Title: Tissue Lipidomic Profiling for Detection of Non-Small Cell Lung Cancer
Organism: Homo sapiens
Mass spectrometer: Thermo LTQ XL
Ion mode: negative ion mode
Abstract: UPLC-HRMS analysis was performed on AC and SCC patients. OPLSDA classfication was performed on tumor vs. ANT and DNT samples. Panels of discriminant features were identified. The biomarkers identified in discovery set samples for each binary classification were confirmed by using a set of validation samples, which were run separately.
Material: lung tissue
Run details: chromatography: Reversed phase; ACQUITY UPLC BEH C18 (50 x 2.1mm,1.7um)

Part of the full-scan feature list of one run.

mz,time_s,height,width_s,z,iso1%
239.059,859,5.2e4,12,-,-
159.974,859,4.3e4,42,-,-
834.674,859,3.3e4,12,-,-
648.628,860,3.7e5,9,1,54
808.612,860,2.4e5,14,1,58
115.919,860,2.1e5,72,-,-
776.540,860,1.6e5,14,1,50
955.708,860,8.1e4,15,1,73
159.030,860,6.1e4,70,-,-
100.932,860,4.1e4,44,-,-
803.563,860,3.8e4,27,-,-
960.527,860,3.3e4,6,-,-
683.638,861,3.1e5,13,1,20
1036.766,861,1.8e5,13,-,-
126.903,861,1.7e5,55,-,-
751.624,861,8.0e4,18,-,-
724.645,861,7.6e4,12,-,-
848.655,861,5.5e4,12,-,-
726.660,861,5.1e4,11,1,53
802.631,861,4.1e4,5,-,-
223.010,861,2.8e4,7,-,-
672.607,862,6.3e4,11,-,-
107.023,862,5.3e4,65,-,-
116.919,862,3.6e4,40,-,-
141.019,862,3.4e4,33,-,-
774.528,862,3.2e4,8,-,-
884.719,863,1.6e5,7,1,62
1024.758,863,8.3e4,13,-,-
936.743,863,7.0e4,7,-,-
963.758,863,5.8e4,15,-,-
213.004,863,5.6e4,48,-,-
859.622,863,5.2e4,9,-,-
152.034,863,4.1e4,15,-,-
798.637,863,3.3e4,11,-,-
231.999,863,3.1e4,33,-,-
856.530,863,2.9e4,15,-,-
158.974,864,2.6e5,62,-,-
1035.762,864,2.3e5,13,-,-
1123.778,864,7.6e4,15,1,86
998.746,864,4.8e4,13,-,-
666.639,866,1.6e5,9,1,52
1073.762,866,9.4e4,8,1,88
692.653,866,8.1e4,8,-,-
900.667,866,5.2e4,23,-,-
1085.776,866,5.2e4,11,-,-
161.993,866,4.7e4,115,-,-
177.004,866,4.3e4,23,-,-
188.020,866,4.1e4,50,-,-
169.998,866,3.8e4,27,-,-
109.039,866,3.6e4,121,-,-
133.039,866,3.6e4,38,-,-
148.050,866,3.0e4,58,-,-
725.510,866,2.9e4,12,-,-
138.008,866,2.6e4,11,-,-
133.998,867,4.6e5,101,1,9
1004.768,867,1.6e5,13,1,67
135.969,867,3.0e4,18,-,-
144.990,867,3.0e4,9,-,-
1099.778,868,1.2e5,13,1,70
1030.783,868,6.0e4,14,1,84
1050.770,868,5.5e4,22,1,50
928.735,868,5.0e4,14,1,76
974.757,868,3.7e4,8,-,-
887.655,868,3.0e4,7,-,-
117.054,868,2.6e4,13,-,-
954.752,869,1.5e5,10,1,62
878.510,869,2.9e4,12,-,-
778.557,870,7.2e4,43,-,-
776.637,871,4.8e5,11,1,51
876.706,871,2.7e5,11,1,60
698.621,871,2.1e5,10,1,54
740.676,871,6.0e4,13,1,66
121.039,871,5.1e4,75,-,-
1125.792,871,4.8e4,20,-,-
960.026,871,3.9e4,29,-,-
808.662,871,3.7e4,10,-,-
812.653,873,2.0e5,11,1,52
980.768,873,2.0e5,10,1,69
725.641,873,1.5e5,8,1,37
838.669,873,1.3e5,11,1,51
902.720,873,1.0e5,13,1,74
1006.781,873,7.6e4,18,1,59
686.624,874,4.0e5,10,1,49
713.639,874,2.9e5,14,1,43
650.644,874,7.1e4,7,-,-
847.657,874,6.2e4,13,-,-
806.647,874,4.5e4,11,-,-
118.991,874,3.4e4,49,-,-
140.034,874,2.6e4,12,-,-
786.638,875,8.4e4,7,1,53
1061.777,875,5.8e4,20,1,64
158.035,875,3.6e4,32,-,-
728.632,875,2.9e4,7,-,-
675.495,876,3.5e4,29,-,-
985.747,877,4.3e5,10,1,66
959.731,877,1.7e5,8,-,-
706.671,877,4.5e4,8,1,51
724.909,877,2.7e4,57,-,-
680.655,879,4.0e5,10,1,56
1011.762,879,3.8e5,11,1,67
988.773,879,2.3e5,11,1,63
748.643,879,6.5e4,11,1,45
670.627,879,5.4e4,8,-,-
1037.777,880,1.9e5,12,1,69
1014.788,880,8.0e4,11,1,74
944.732,880,5.8e4,10,1,64
1186.738,880,2.6e4,8,-,-
169.050,880,2.6e4,86,-,-
1026.773,881,8.9e4,22,1,70
918.715,881,7.6e4,11,1,78
938.758,881,7.1e4,12,1,66
127.039,882,2.8e4,14,-,-
758.592,883,3.9e4,26,-,-
991.789,883,2.9e4,18,-,-
722.666,885,4.8e5,8,1,48
790.653,885,3.0e5,8,1,58
739.657,885,9.2e4,8,1,45
964.773,885,5.7e4,12,1,76
1151.810,885,3.3e4,13,-,-
163.025,885,3.0e4,25,-,-
715.640,885,2.6e4,6,-,-
985.796,886,1.3e5,10,1,60
778.650,886,8.6e4,23,1,46
1101.793,886,6.2e4,12,1,73
711.668,886,5.7e4,12,-,-
1011.812,886,3.8e4,10,-,-
172.097,886,2.6e4,57,-,-
852.691,887,4.9e4,7,-,-
1127.809,887,2.8e4,12,-,-
263.165,888,2.8e4,75,-,-
299.918,889,9.8e4,38,-,-
982.784,889,8.3e4,14,1,68
157.010,889,2.9e4,17,-,-
195.024,891,3.1e5,11,-,-
154.972,891,2.5e5,10,-,-
197.962,891,2.3e5,12,-,-
180.972,891,1.3e5,27,-,-
256.954,891,1.2e5,31,-,-
152.977,891,1.2e5,11,-,-
295.064,891,1.1e5,20,-,-
376.085,891,9.9e4,20,-,-
407.168,891,7.2e4,32,-,-
260.973,891,6.4e4,7,-,-
455.101,891,6.2e4,16,-,-
384.935,891,4.4e4,10,-,-
294.950,891,3.8e4,8,-,-
862.682,891,3.7e4,6,-,-
306.937,891,3.6e4,14,-,-
870.755,891,2.9e4,5,-,-
103.975,891,2.8e4,11,-,-
144.026,892,6.5e4,12,-,-
226.977,892,6.5e4,14,-,-
212.910,892,5.9e4,19,-,-
146.964,892,5.3e4,16,-,-
377.085,892,5.1e4,16,-,-
142.040,892,3.5e4,56,-,-
316.947,892,2.9e4,11,-,-
210.949,892,2.9e4,30,-,-
1008.799,893,5.8e4,11,1,63
792.664,893,5.1e4,13,-,-
1032.800,893,5.1e4,17,1,76
170.943,893,3.1e4,17,-,-
170.832,894,1.3e5,11,-,-
168.835,894,8.5e4,11,-,-
172.829,894,6.6e4,11,-,-
840.684,894,3.1e4,8,-,-
122.031,894,2.9e4,70,-,-
174.828,894,2.8e4,8,-,-
237.026,894,2.7e4,20,-,-
180.858,895,1.1e5,6,-,-
174.860,895,7.3e4,6,-,-
177.859,895,7.0e4,7,-,-
178.858,895,6.7e4,6,-,-
212.849,895,6.3e4,8,-,-
176.858,895,5.3e4,6,-,-
182.860,895,5.0e4,8,-,-
179.859,895,4.7e4,5,-,-
217.047,895,4.5e4,29,-,-
210.848,895,4.2e4,8,-,-
208.848,895,3.2e4,7,-,-
768.707,895,2.7e4,6,-,-
1013.777,897,1.8e5,8,1,62
1039.793,897,1.1e5,10,1,59
846.754,897,7.1e4,15,1,52
987.760,897,6.5e4,8,-,-
735.478,897,3.6e4,15,-,-
724.681,898,9.3e4,13,1,47
1016.804,898,6.3e4,10,1,71
424.330,898,2.9e4,56,-,-
723.477,900,3.8e5,8,2,89
176.993,900,5.5e4,65,-,-
481.331,900,4.7e4,27,1,35
966.789,900,3.9e4,12,1,61
209.009,900,3.7e4,56,-,-
710.470,900,3.3e4,10,2,81
940.773,901,3.9e4,7,1,62
736.485,903,7.3e4,17,2,76
820.739,904,3.8e4,9,-,-
1131.842,906,5.2e4,8,1,93
1013.827,908,5.4e4,12,1,63
750.697,908,2.9e4,5,-,-
204.988,911,3.8e4,55,-,-
822.755,912,9.9e4,7,1,45
1115.849,912,6.7e4,8,1,78
231.999,912,3.3e4,102,-,-
238.891,914,8.6e4,53,-,-
848.770,914,8.5e4,7,1,60
1103.849,919,3.3e4,9,1,68
1133.859,922,5.3e4,12,1,84
1009.867,923,3.6e4,9,1,68
968.804,923,2.6e4,11,1,81
724.484,925,2.2e5,10,2,83
737.995,925,1.0e5,10,-,-
191.019,925,7.7e4,30,-,-
1164.861,926,3.4e4,23,-,-
1117.864,927,1.5e5,8,1,69
1091.847,928,4.6e4,16,1,68
850.785,932,4.4e4,9,1,46
1093.906,932,3.4e4,11,-,-
1105.865,936,5.1e4,11,1,74
1131.882,936,4.8e4,8,1,94
1092.902,936,4.2e4,17,-,-
167.008,936,3.6e4,43,-,-
1066.885,936,3.6e4,17,-,-
162.029,936,3.0e4,40,-,-
285.206,936,2.9e4,97,-,-
723.477,937,4.6e5,8,2,86
738.501,937,1.8e5,10,2,87
160.014,937,7.2e4,78,-,-
885.549,937,4.8e4,16,1,59
735.478,937,4.7e4,6,2,84
1135.873,937,4.6e4,8,1,84
169.833,937,4.1e4,31,-,-
684.606,937,3.9e4,13,-,-
231.015,937,3.7e4,86,-,-
186.887,937,3.6e4,34,-,-
233.929,937,2.9e4,11,-,-
811.530,937,2.6e4,13,-,-
139.006,938,3.9e5,13,1,7
187.941,938,3.4e5,19,-,-
737.493,938,1.4e5,8,2,85
308.098,938,1.2e5,16,1,19
190.887,938,8.7e4,14,-,-
133.013,938,8.2e4,14,-,-
736.485,938,8.0e4,11,2,92
232.930,938,6.5e4,17,-,-
325.184,938,6.2e4,16,-,-
204.956,938,6.2e4,36,-,-
146.044,938,5.8e4,17,-,-
311.168,938,4.7e4,12,-,-
751.507,938,4.5e4,8,2,88
188.941,938,4.4e4,13,-,-
710.470,938,4.2e4,7,2,64
996.834,938,4.0e4,5,-,-
132.029,938,3.8e4,14,-,-
750.500,938,3.7e4,8,-,-
228.015,938,3.7e4,112,-,-
1082.875,938,3.1e4,11,-,-
383.316,938,3.1e4,12,-,-
1106.076,938,3.0e4,14,-,-
173.045,938,2.8e4,31,-,-
288.072,939,1.8e5,16,1,13
470.151,939,1.0e5,13,-,-
160.891,939,7.4e4,18,-,-
124.006,939,7.1e4,16,-,-
712.485,939,5.0e4,10,2,69
158.892,939,4.7e4,17,-,-
187.025,939,4.3e4,135,-,-
309.172,939,4.2e4,32,-,-
227.076,939,4.0e4,11,-,-
185.005,939,3.1e4,13,-,-
229.915,939,2.8e4,58,-,-
147.029,939,2.7e4,17,-,-
390.870,939,2.7e4,28,-,-
468.135,940,2.3e5,17,1,23
265.147,940,1.5e5,30,-,-
164.993,940,1.2e5,75,-,-
1119.877,940,1.1e5,10,1,103
158.977,940,6.8e4,58,-,-
339.199,940,4.8e4,18,-,-
135.969,940,4.6e4,65,-,-
165.018,940,4.6e4,42,-,-
306.083,940,4.0e4,18,-,-
1165.866,940,3.0e4,23,1,101
229.936,940,2.9e4,30,-,-
184.857,940,2.6e4,28,-,-
350.145,940,2.6e4,23,-,-
231.931,941,5.2e5,22,-,-
126.903,941,3.4e5,42,-,-
136.998,941,2.1e5,64,-,-
204.999,941,6.1e4,75,-,-
204.004,941,5.5e4,87,-,-
183.999,941,4.1e4,19,-,-
1096.911,941,3.2e4,17,-,-
713.491,941,3.1e4,11,-,-
237.026,943,6.4e4,37,-,-
167.835,943,3.8e4,23,-,-
1093.859,943,3.8e4,7,1,93
201.801,943,3.4e4,29,-,-
244.082,943,3.0e4,17,-,-
264.063,943,2.6e4,37,-,-
195.810,944,2.4e5,32,-,-
928.834,944,2.6e4,10,-,-
298.069,945,3.2e4,31,-,-
353.200,945,2.6e4,34,-,-
197.807,946,3.0e5,31,-,-
180.858,946,1.8e5,26,-,-
199.804,946,1.5e5,31,-,-
135.893,946,6.0e4,36,-,-
141.019,946,3.3e4,34,-,-
134.893,948,5.1e5,38,-,-
177.859,948,1.3e5,35,-,-
209.849,948,8.0e4,30,-,-
176.858,948,7.8e4,37,-,-
182.860,948,7.5e4,26,-,-
208.848,948,6.5e4,34,-,-
182.855,948,6.4e4,25,-,-
214.850,948,5.2e4,29,-,-
223.010,948,4.7e4,75,-,-
1110.905,948,3.8e4,8,1,93
206.020,948,3.6e4,53,-,-
118.898,948,3.6e4,45,-,-
210.848,949,7.5e4,32,-,-
214.845,949,4.2e4,35,-,-
136.890,950,1.8e5,37,-,-
178.858,950,1.1e5,34,-,-
206.850,950,7.0e4,30,-,-
150.888,950,4.9e4,57,-,-
1094.917,950,4.5e4,14,1,92
1084.887,950,4.0e4,17,1,78
179.855,950,3.3e4,23,-,-
174.860,951,1.2e5,32,-,-
179.859,951,7.2e4,30,-,-
132.899,951,3.2e4,44,-,-
180.855,952,4.1e4,26,-,-
211.849,954,3.7e4,41,-,-
212.849,955,1.1e5,35,-,-
299.918,956,1.7e5,66,-,-
404.104,956,1.1e5,32,-,-
194.020,956,3.1e4,64,-,-
156.893,957,7.6e4,14,-,-
187.888,957,6.5e4,13,-,-
133.013,957,5.7e4,11,-,-
222.877,957,5.5e4,17,-,-
162.838,957,3.8e4,38,-,-
168.004,957,3.7e4,40,-,-
117.927,957,3.7e4,18,-,-
221.841,957,2.7e4,13,-,-
151.025,957,2.6e4,43,-,-
139.006,958,3.8e5,25,-,-
377.085,958,3.1e5,34,1,15
217.047,958,1.7e5,14,-,-
387.114,958,1.3e5,13,-,-
257.818,958,1.1e5,31,-,-
157.010,958,9.4e4,14,-,-
242.943,958,8.6e4,10,-,-
361.163,958,7.0e4,13,-,-
184.889,958,5.9e4,13,-,-
164.894,958,5.6e4,13,-,-
367.906,958,5.5e4,14,-,-
219.045,958,5.3e4,18,-,-
210.949,958,5.2e4,11,-,-
161.893,958,5.0e4,13,-,-
737.493,958,4.8e4,8,-,-
144.922,958,4.7e4,40,-,-
160.841,958,4.6e4,29,-,-
334.075,958,4.4e4,45,-,-
139.997,958,4.0e4,38,-,-
220.876,958,3.9e4,13,-,-
255.928,958,3.9e4,48,-,-
930.848,958,3.9e4,13,1,61
260.771,958,3.8e4,26,-,-
310.931,958,3.6e4,17,-,-
134.863,958,3.5e4,44,-,-
280.938,958,3.4e4,24,-,-
134.874,958,3.1e4,15,-,-
216.878,958,3.0e4,10,-,-
244.082,958,2.9e4,6,-,-
164.926,958,2.7e4,11,-,-
143.897,958,2.7e4,12,-,-
154.024,958,2.7e4,13,-,-
143.034,958,2.6e4,22,-,-
455.101,959,3.8e5,17,1,20
174.955,959,3.3e5,146,-,-
116.927,959,2.5e5,41,-,-
174.827,959,2.5e5,15,-,-
256.954,959,1.6e5,52,-,-
341.108,959,1.4e5,15,1,16
724.483,959,1.2e5,8,1,57
255.821,959,1.1e5,32,-,-
119.945,959,1.1e5,14,-,-
176.825,959,9.3e4,12,-,-
159.892,959,8.7e4,14,-,-
127.036,959,7.7e4,15,-,-
152.009,959,6.7e4,57,-,-
117.018,959,6.6e4,23,-,-
188.887,959,6.4e4,12,-,-
132.866,959,5.7e4,41,-,-
132.922,959,5.5e4,15,-,-
227.076,959,5.3e4,8,-,-
